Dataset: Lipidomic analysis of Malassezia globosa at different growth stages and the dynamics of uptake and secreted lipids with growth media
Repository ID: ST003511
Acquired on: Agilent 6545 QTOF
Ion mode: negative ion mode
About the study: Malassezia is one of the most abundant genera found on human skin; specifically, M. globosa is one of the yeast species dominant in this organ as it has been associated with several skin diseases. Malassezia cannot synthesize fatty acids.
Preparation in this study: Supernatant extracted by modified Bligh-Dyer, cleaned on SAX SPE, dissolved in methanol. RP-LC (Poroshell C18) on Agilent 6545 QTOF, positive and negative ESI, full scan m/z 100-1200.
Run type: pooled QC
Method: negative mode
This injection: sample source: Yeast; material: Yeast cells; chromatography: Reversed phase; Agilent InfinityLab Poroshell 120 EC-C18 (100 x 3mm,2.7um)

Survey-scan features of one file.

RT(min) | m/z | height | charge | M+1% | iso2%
10.40 | 219.029 | 1.6e3 | - | - | -
10.43 | 231.012 | 1.0e3 | - | - | -
10.43 | 105.017 | 1.3e3 | - | - | -
10.44 | 104.997 | 1.2e3 | - | - | -
10.45 | 701.586 | 1.2e3 | - | - | -
10.45 | 175.021 | 1.9e3 | - | - | -
10.46 | 206.015 | 1.3e3 | - | - | -
10.47 | 983.992 | 1.1e3 | - | - | -
10.47 | 247.025 | 1.4e3 | - | - | -
10.47 | 149.004 | 1.4e3 | - | - | -
10.51 | 255.233 | 1.2e3 | - | - | -
10.51 | 230.014 | 1.1e3 | - | - | -
10.51 | 231.011 | 1.1e3 | - | - | -
10.53 | 886.203 | 2.0e3 | - | - | -
10.53 | 788.204 | 1.2e3 | - | - | -
10.54 | 884.206 | 1.6e3 | - | - | -
10.55 | 856.194 | 2.5e3 | - | - | -
10.55 | 887.200 | 1.8e3 | - | - | -
10.55 | 787.203 | 1.5e3 | - | - | -
10.55 | 901.198 | 1.3e3 | 1 | 79 | 61
10.56 | 885.203 | 2.2e3 | - | - | -
10.56 | 789.202 | 1.2e3 | 1 | 44 | -
10.57 | 207.010 | 1.2e3 | - | - | -
10.58 | 143.901 | 1.9e3 | - | - | -
10.59 | 489.316 | 1.3e3 | - | - | -
10.60 | 811.201 | 1.3e3 | - | - | -
10.60 | 159.021 | 1.2e3 | - | - | -
10.64 | 232.013 | 1.9e3 | - | - | -
10.65 | 173.010 | 1.1e3 | - | - | -
10.68 | 161.005 | 1.2e3 | - | - | -
10.69 | 219.011 | 1.1e3 | - | - | -
10.71 | 231.013 | 1.0e3 | - | - | -
10.72 | 116.929 | 1.1e3 | - | - | -
10.74 | 161.004 | 1.3e3 | - | - | -
10.79 | 247.027 | 1.1e3 | - | - | -
10.79 | 694.543 | 1.3e3 | - | - | -
10.81 | 247.062 | 1.3e3 | - | - | -
10.82 | 827.143 | 1.3e3 | - | - | -
10.82 | 489.316 | 1.5e3 | - | - | -
10.83 | 767.172 | 1.4e3 | 1 | 59 | 49
10.86 | 235.023 | 1.7e3 | - | - | -
10.87 | 165.041 | 3.0e3 | - | - | -
10.87 | 949.208 | 1.7e3 | 1 | 58 | 29
10.87 | 1016.226 | 1.1e3 | 1 | 92 | 82
10.87 | 903.214 | 1.8e3 | 1 | 84 | 71
10.87 | 972.221 | 1.5e3 | - | - | -
10.87 | 878.218 | 1.5e3 | 1 | 77 | 52
10.87 | 988.218 | 1.5e3 | - | - | -
10.87 | 109.040 | 1.1e3 | - | - | -
10.88 | 973.219 | 2.8e3 | 1 | 90 | 68
10.88 | 944.210 | 2.5e3 | - | - | -
10.88 | 989.215 | 1.6e3 | 1 | 81 | 83
10.88 | 877.217 | 1.4e3 | - | - | -
10.89 | 489.319 | 1.1e3 | - | - | -
10.92 | 201.023 | 2.5e3 | - | - | -
10.93 | 128.002 | 1.3e3 | - | - | -
10.94 | 768.177 | 1.4e3 | - | - | -
10.95 | 767.176 | 1.6e3 | - | - | -
10.95 | 715.572 | 1.0e3 | - | - | -
10.96 | 231.013 | 1.1e3 | - | - | -
10.97 | 105.017 | 1.8e3 | - | - | -
10.97 | 417.323 | 1.5e3 | - | - | -
10.98 | 714.569 | 1.2e3 | - | - | -
10.99 | 104.001 | 1.1e3 | - | - | -
11.01 | 148.008 | 1.3e3 | - | - | -
11.05 | 245.027 | 1.1e3 | - | - | -
11.06 | 489.315 | 1.7e3 | 1 | 33 | -
11.11 | 132.923 | 1.9e3 | - | - | -
11.11 | 172.830 | 1.6e3 | - | - | -
11.11 | 136.862 | 1.1e3 | - | - | -
11.12 | 517.322 | 1.2e3 | - | - | -
11.16 | 231.013 | 1.1e3 | - | - | -
11.17 | 601.486 | 1.2e3 | 1 | 57 | -
11.17 | 190.019 | 1.6e3 | - | - | -
11.17 | 284.269 | 1.1e3 | - | - | -
11.18 | 219.028 | 1.4e3 | - | - | -
11.18 | 230.014 | 1.0e3 | - | - | -
11.30 | 593.126 | 1.5e3 | - | - | -
11.31 | 206.015 | 1.9e3 | - | - | -
11.32 | 245.028 | 1.2e3 | - | - | -
11.34 | 532.319 | 1.2e3 | - | - | -
11.34 | 116.026 | 1.0e3 | - | - | -
11.37 | 627.501 | 1.8e3 | 1 | 64 | -
11.39 | 146.012 | 1.8e3 | - | - | -
11.39 | 176.019 | 1.3e3 | - | - | -
11.40 | 182.989 | 1.6e3 | - | - | -
11.41 | 125.899 | 1.7e3 | - | - | -
11.42 | 232.013 | 2.0e3 | - | - | -
11.43 | 161.005 | 1.2e3 | - | - | -
11.43 | 220.028 | 1.1e3 | - | - | -
11.44 | 132.923 | 1.7e3 | - | - | -
11.44 | 177.016 | 1.1e3 | - | - | -
11.45 | 177.002 | 1.2e3 | - | - | -
11.45 | 459.312 | 1.0e3 | - | - | -
11.48 | 112.007 | 1.2e3 | - | - | -
11.49 | 105.017 | 1.7e3 | - | - | -
11.55 | 235.023 | 1.2e3 | - | - | -
11.56 | 128.002 | 1.0e3 | - | - | -
11.57 | 116.026 | 1.4e3 | - | - | -
11.60 | 218.031 | 1.4e3 | - | - | -
11.60 | 673.543 | 1.7e3 | 1 | 59 | -
11.62 | 128.999 | 1.4e3 | - | - | -
11.63 | 246.065 | 1.1e3 | - | - | -
11.63 | 159.021 | 1.0e3 | - | - | -
11.65 | 247.025 | 1.5e3 | - | - | -
11.67 | 182.988 | 1.3e3 | - | - | -
11.67 | 915.601 | 1.3e3 | 1 | 61 | -
11.67 | 107.025 | 1.0e3 | - | - | -
11.69 | 234.027 | 1.5e3 | - | - | -
11.69 | 129.004 | 1.2e3 | - | - | -
11.70 | 513.329 | 1.3e3 | - | - | -
11.70 | 573.363 | 1.4e3 | 1 | 57 | -
11.71 | 544.352 | 1.7e3 | - | - | -
11.72 | 104.997 | 1.7e3 | - | - | -
11.75 | 148.008 | 1.2e3 | - | - | -
11.78 | 231.012 | 1.3e3 | - | - | -
11.78 | 247.061 | 1.1e3 | - | - | -
11.78 | 159.032 | 1.0e3 | - | - | -
11.79 | 115.921 | 1.8e3 | - | - | -
11.79 | 123.902 | 1.6e3 | - | - | -
11.81 | 132.013 | 1.5e3 | - | - | -
11.84 | 746.610 | 2.2e3 | 1 | 31 | -
11.84 | 139.007 | 1.2e3 | - | - | -
11.85 | 710.652 | 1.1e3 | - | - | -
11.86 | 168.836 | 1.2e3 | - | - | -
11.86 | 177.001 | 1.0e3 | - | - | -
11.87 | 116.929 | 1.1e3 | - | - | -
11.88 | 119.025 | 1.1e3 | - | - | -
11.89 | 247.025 | 1.9e3 | - | - | -
11.89 | 862.222 | 1.5e3 | - | - | -
11.90 | 959.222 | 2.7e3 | 1 | 84 | 71
11.90 | 861.222 | 1.7e3 | - | - | -
11.90 | 958.225 | 1.7e3 | - | - | -
11.90 | 709.649 | 1.6e3 | - | - | -
11.91 | 975.216 | 1.3e3 | 1 | 83 | 64
11.91 | 935.210 | 1.2e3 | 1 | 74 | -
11.93 | 159.021 | 1.2e3 | - | - | -
11.93 | 885.222 | 2.7e3 | - | - | -
11.94 | 107.025 | 1.1e3 | - | - | -
11.94 | 218.928 | 1.5e3 | - | - | -
11.94 | 887.222 | 1.3e3 | 1 | 47 | -
11.95 | 886.222 | 1.2e3 | - | - | -
11.96 | 532.320 | 1.3e3 | - | - | -
11.98 | 696.559 | 2.4e3 | - | - | -
11.99 | 697.562 | 1.9e3 | 1 | 33 | -
11.99 | 220.027 | 1.1e3 | - | - | -
11.99 | 207.010 | 1.1e3 | - | - | -
12.00 | 189.022 | 1.1e3 | - | - | -
12.01 | 559.329 | 1.5e3 | - | - | -
12.01 | 103.002 | 2.2e3 | - | - | -
12.01 | 579.500 | 1.9e3 | 1 | 50 | -
12.02 | 176.020 | 1.5e3 | - | - | -
12.05 | 417.323 | 1.4e3 | - | - | -
12.07 | 217.035 | 1.1e3 | - | - | -
12.08 | 517.322 | 1.1e3 | - | - | -
12.09 | 246.027 | 1.4e3 | - | - | -
12.10 | 489.316 | 1.9e3 | 1 | 29 | -
12.10 | 231.012 | 1.2e3 | - | - | -
12.10 | 160.009 | 1.1e3 | - | - | -
12.11 | 1092.242 | 1.2e3 | - | - | -
12.12 | 1018.228 | 2.6e3 | - | - | -
12.12 | 953.235 | 1.3e3 | 1 | 55 | 48
12.12 | 473.312 | 1.2e3 | - | - | -
12.12 | 993.226 | 1.2e3 | - | - | -
12.13 | 223.029 | 2.5e3 | - | - | -
12.13 | 1063.234 | 1.7e3 | 1 | 87 | -
12.13 | 1046.241 | 1.6e3 | - | - | -
12.13 | 1062.236 | 1.3e3 | - | - | -
12.13 | 149.008 | 1.2e3 | - | - | -
12.13 | 992.232 | 1.0e3 | - | - | -
12.13 | 977.233 | 2.5e3 | 1 | 59 | 59
12.14 | 1047.239 | 3.0e3 | 1 | 82 | 67
12.14 | 951.236 | 1.5e3 | 1 | 79 | -
12.14 | 1035.231 | 1.0e3 | 1 | 88 | -
12.14 | 1065.234 | 1.3e3 | 1 | 41 | 41
12.16 | 128.002 | 1.2e3 | - | - | -
12.16 | 241.057 | 1.1e3 | - | - | -
12.18 | 147.009 | 2.9e3 | - | - | -
12.18 | 143.901 | 1.8e3 | - | - | -
12.18 | 245.029 | 1.1e3 | - | - | -
12.20 | 109.041 | 1.1e3 | - | - | -
12.20 | 129.021 | 1.8e3 | - | - | -
12.21 | 128.999 | 1.4e3 | - | - | -
12.21 | 112.007 | 1.5e3 | - | - | -
12.29 | 558.333 | 1.2e3 | - | - | -
12.32 | 177.001 | 1.1e3 | - | - | -
12.34 | 579.502 | 2.3e3 | 1 | 42 | -
12.35 | 220.028 | 1.3e3 | - | - | -
12.36 | 172.831 | 1.5e3 | - | - | -
12.36 | 843.192 | 1.3e3 | - | - | -
12.37 | 841.195 | 2.4e3 | 1 | 80 | 52
12.38 | 142.925 | 1.2e3 | - | - | -
12.39 | 116.928 | 1.4e3 | - | - | -
12.39 | 459.313 | 1.3e3 | - | - | -
12.39 | 231.014 | 1.1e3 | - | - | -
12.41 | 149.005 | 1.5e3 | - | - | -
12.41 | 119.025 | 1.1e3 | - | - | -
12.44 | 159.022 | 1.3e3 | - | - | -
12.46 | 128.002 | 1.2e3 | - | - | -
12.47 | 234.026 | 1.3e3 | - | - | -
